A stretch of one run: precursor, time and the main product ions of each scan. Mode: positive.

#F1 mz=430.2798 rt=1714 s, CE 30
{78.1085, 37}
{88.1121, 100}
{105.1180, 37}
{218.2163, 46}

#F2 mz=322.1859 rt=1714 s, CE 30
{85.5980, 79}
{92.7916, 90}
{109.9471, 100}

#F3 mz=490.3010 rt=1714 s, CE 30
{54.3170, 40}
{65.3554, 47}
{88.1119, 100}
{97.0643, 69}
{170.0793, 40}

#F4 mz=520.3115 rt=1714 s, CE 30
{82.3293, 81}
{88.1121, 100}
{97.0640, 88}
{150.6063, 85}
{441.4871, 79}

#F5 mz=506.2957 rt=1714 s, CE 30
{73.0793, 34}
{88.1119, 100}
{99.0436, 40}
{101.8681, 34}
{113.0594, 43}
{323.8561, 38}

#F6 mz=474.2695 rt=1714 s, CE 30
{88.1118, 100}
{140.1417, 47}
{167.9529, 45}
{337.8401, 47}

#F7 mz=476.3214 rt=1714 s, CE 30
{62.9929, 65}
{74.0965, 80}
{88.1117, 100}
{254.1074, 75}

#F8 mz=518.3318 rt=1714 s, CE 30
{58.1489, 85}
{88.1117, 100}
{116.2028, 75}
{130.9328, 81}
{165.4476, 84}
{203.3296, 76}
{219.4166, 90}
{437.2646, 81}

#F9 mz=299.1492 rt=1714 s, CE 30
{54.0667, 79}
{62.0494, 80}
{65.4215, 84}
{85.7152, 90}
{103.3719, 100}
{294.8958, 81}

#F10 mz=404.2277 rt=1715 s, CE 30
{74.0962, 31}
{88.1120, 100}
{123.0803, 55}
{152.1106, 27}
{156.8603, 25}
{157.0848, 28}
{293.8908, 33}
{340.0455, 34}

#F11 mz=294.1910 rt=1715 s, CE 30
{69.1296, 85}
{110.0523, 92}
{122.2913, 100}
{201.7565, 88}

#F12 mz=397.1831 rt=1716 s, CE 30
{72.0449, 100}
{88.0914, 93}
{160.3127, 99}
{161.0632, 89}
{179.6645, 100}

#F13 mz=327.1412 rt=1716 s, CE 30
{50.8681, 95}
{66.2694, 82}
{75.1205, 95}
{83.9180, 87}
{101.7751, 99}
{236.0833, 100}

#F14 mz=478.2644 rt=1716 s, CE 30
{59.0603, 93}
{97.0647, 100}
{99.0441, 99}
{288.8739, 54}
{303.2445, 57}

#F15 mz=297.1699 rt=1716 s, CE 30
{97.0646, 91}
{239.2690, 87}
{279.2367, 100}

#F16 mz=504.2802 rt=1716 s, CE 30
{59.0175, 40}
{59.0604, 59}
{88.1121, 100}

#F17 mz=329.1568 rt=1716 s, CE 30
{80.3057, 100}
{99.7336, 94}
{103.2126, 91}
{249.0347, 100}
{309.5221, 99}

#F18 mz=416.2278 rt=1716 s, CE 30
{74.0964, 61}
{88.1119, 100}
{190.0587, 44}
{236.9606, 46}

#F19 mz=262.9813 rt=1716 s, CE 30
{50.9659, 22}
{104.9923, 100}
{109.0643, 22}
{132.1376, 38}

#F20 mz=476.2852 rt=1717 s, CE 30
{138.0562, 100}
{145.8261, 96}
{153.9209, 95}
{276.0168, 90}

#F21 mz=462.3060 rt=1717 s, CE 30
{59.0605, 66}
{74.0964, 47}
{88.1118, 100}
{97.0646, 57}
{99.0435, 45}
{102.1275, 73}
{123.0813, 46}
{365.2593, 44}

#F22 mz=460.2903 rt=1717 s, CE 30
{69.0752, 61}
{88.1119, 100}
{102.1274, 86}
{124.8977, 53}
{208.9897, 60}
{278.0034, 54}
{306.1900, 56}

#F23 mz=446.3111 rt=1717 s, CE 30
{88.1122, 100}
{342.7594, 32}
{365.8821, 30}

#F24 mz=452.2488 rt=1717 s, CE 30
{58.1265, 78}
{87.6180, 83}
{99.0445, 100}
{104.5869, 75}

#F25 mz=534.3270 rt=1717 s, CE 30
{59.0605, 77}
{65.9492, 58}
{88.1119, 100}
{99.0440, 68}
{449.1636, 78}

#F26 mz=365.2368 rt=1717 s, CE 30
{51.2928, 100}
{51.9051, 93}
{52.5616, 97}
{66.9393, 98}
{220.6714, 92}
{232.7929, 90}

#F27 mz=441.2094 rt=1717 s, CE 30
{59.0605, 76}
{72.0275, 86}
{114.3488, 79}
{230.3658, 100}
{334.1768, 96}

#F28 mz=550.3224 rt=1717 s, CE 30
{68.3247, 77}
{75.3959, 100}
{78.1173, 90}
{87.5877, 69}
{101.1549, 82}
{137.7364, 77}

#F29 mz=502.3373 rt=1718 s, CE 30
{59.0602, 100}
{63.9019, 74}
{88.1120, 79}
{101.0593, 63}
{102.8986, 77}
{203.0206, 63}

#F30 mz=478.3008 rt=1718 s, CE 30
{76.9863, 54}
{88.1119, 100}
{97.0644, 80}
{113.0596, 62}
{169.0860, 64}
{295.3562, 58}

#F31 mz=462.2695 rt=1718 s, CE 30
{52.9720, 41}
{88.1121, 100}
{97.0645, 56}
{102.1276, 85}
{141.0900, 40}
{169.0871, 48}

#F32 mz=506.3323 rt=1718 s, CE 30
{88.1120, 100}
{97.0651, 58}
{99.0439, 70}
{123.0803, 45}
{447.1063, 40}

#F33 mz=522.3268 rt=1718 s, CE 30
{234.8029, 91}
{469.4857, 100}

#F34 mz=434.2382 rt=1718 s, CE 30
{74.0963, 46}
{88.1119, 100}
{97.0643, 42}
{99.0440, 40}
{291.2456, 36}

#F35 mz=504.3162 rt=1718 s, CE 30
{57.5201, 59}
{58.1961, 55}
{81.9113, 56}
{86.5750, 54}
{88.1121, 100}
{180.2887, 67}
{245.2080, 57}

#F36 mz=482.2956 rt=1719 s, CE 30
{53.7380, 87}
{58.1301, 73}
{77.2041, 86}
{82.9980, 81}
{89.3709, 85}
{141.7356, 85}
{262.1117, 100}

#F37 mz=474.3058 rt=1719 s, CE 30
{59.0605, 57}
{61.9585, 40}
{88.1120, 100}
{206.1892, 42}
{368.8692, 48}

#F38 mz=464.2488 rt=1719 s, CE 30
{56.9217, 71}
{88.1124, 91}
{97.0650, 100}
{99.0436, 70}
{261.8457, 58}
{324.1941, 56}

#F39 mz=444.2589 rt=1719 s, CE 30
{54.0061, 72}
{68.0712, 69}
{88.1120, 100}
{90.0223, 73}
{127.0762, 68}
{139.8589, 69}
{146.1439, 71}

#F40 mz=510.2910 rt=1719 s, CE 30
{63.3032, 97}
{82.1915, 81}
{141.5900, 100}
{232.6438, 90}
{248.6496, 95}
{381.3976, 79}

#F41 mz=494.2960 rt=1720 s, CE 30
{84.9832, 100}
{97.9833, 93}
{101.0595, 82}
{140.1667, 68}

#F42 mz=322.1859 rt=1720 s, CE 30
{51.2167, 100}
{60.6439, 84}
{114.0926, 88}

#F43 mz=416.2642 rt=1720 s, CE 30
{88.1122, 100}
{165.0522, 61}
{296.2555, 60}

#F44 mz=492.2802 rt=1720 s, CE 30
{57.7112, 93}
{58.3059, 100}
{88.8386, 99}
{168.7744, 90}
{178.1205, 93}
{202.9921, 99}
{220.4794, 85}
{220.6690, 97}
{293.0320, 97}

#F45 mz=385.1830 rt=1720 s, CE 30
{76.9003, 59}
{88.1118, 75}
{97.0644, 100}
{101.9955, 66}
{123.0416, 68}
{139.8507, 50}
{173.9518, 54}
{183.0639, 50}

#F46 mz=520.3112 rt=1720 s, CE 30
{56.7003, 70}
{79.1397, 67}
{88.1117, 100}
{97.0644, 84}
{125.4454, 66}
{174.7219, 73}
{290.4320, 90}
{469.9041, 93}

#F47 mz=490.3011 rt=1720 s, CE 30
{79.9588, 23}
{88.1121, 100}
{97.0645, 28}
{339.0610, 28}

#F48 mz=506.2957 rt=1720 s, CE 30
{56.0495, 26}
{88.1121, 100}
{97.0641, 40}
{99.0439, 38}
{123.0806, 34}
{296.2238, 30}

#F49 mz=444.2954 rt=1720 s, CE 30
{88.1121, 100}
{94.1079, 56}
{148.1260, 48}
{280.2778, 55}

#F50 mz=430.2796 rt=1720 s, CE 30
{71.6085, 43}
{88.1119, 100}
{201.4198, 42}

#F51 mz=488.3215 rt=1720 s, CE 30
{65.0055, 30}
{74.0962, 40}
{88.1119, 100}
{99.0435, 38}
{290.9126, 33}

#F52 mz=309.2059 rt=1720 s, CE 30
{50.1442, 75}
{77.2419, 74}
{82.2784, 69}
{106.4451, 78}
{123.0810, 100}

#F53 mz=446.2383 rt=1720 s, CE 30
{88.1122, 100}
{91.8776, 26}
{97.0643, 28}
{173.1888, 28}
{436.8923, 28}

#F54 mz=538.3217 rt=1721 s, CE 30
{94.2913, 82}
{138.4892, 83}
{240.1887, 100}

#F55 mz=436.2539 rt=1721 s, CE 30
{89.0957, 82}
{94.0156, 82}
{113.0590, 97}
{202.0828, 76}
{266.7300, 100}
{299.9122, 93}
{332.7546, 80}
{364.7272, 86}

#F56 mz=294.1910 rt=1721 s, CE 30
{63.4127, 88}
{77.3979, 94}
{83.6107, 89}
{83.8781, 87}
{157.2934, 100}
{252.3023, 92}

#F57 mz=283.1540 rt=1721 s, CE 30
{104.9920, 100}
{277.7172, 47}
{283.1508, 54}

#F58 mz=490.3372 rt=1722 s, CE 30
{63.4619, 36}
{87.0907, 33}
{88.1122, 100}
{164.5493, 34}
{312.3979, 33}

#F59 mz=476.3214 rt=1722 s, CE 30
{59.0604, 100}
{101.0596, 56}
{102.1275, 53}
{113.0599, 84}
{307.1255, 58}
{319.7439, 54}

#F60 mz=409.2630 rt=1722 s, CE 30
{79.6927, 78}
{123.0798, 100}
{398.8116, 79}

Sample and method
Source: Caenorhabditis elegans
Mass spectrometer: Thermo Orbitrap ID-X Tribrid
Medium: NGM plates with OP50, 51 mM NaCl
Time: day 1 adult
Material: whole worms (day 1 adults)
Method: positive mode lipidomics, C18
Genotype: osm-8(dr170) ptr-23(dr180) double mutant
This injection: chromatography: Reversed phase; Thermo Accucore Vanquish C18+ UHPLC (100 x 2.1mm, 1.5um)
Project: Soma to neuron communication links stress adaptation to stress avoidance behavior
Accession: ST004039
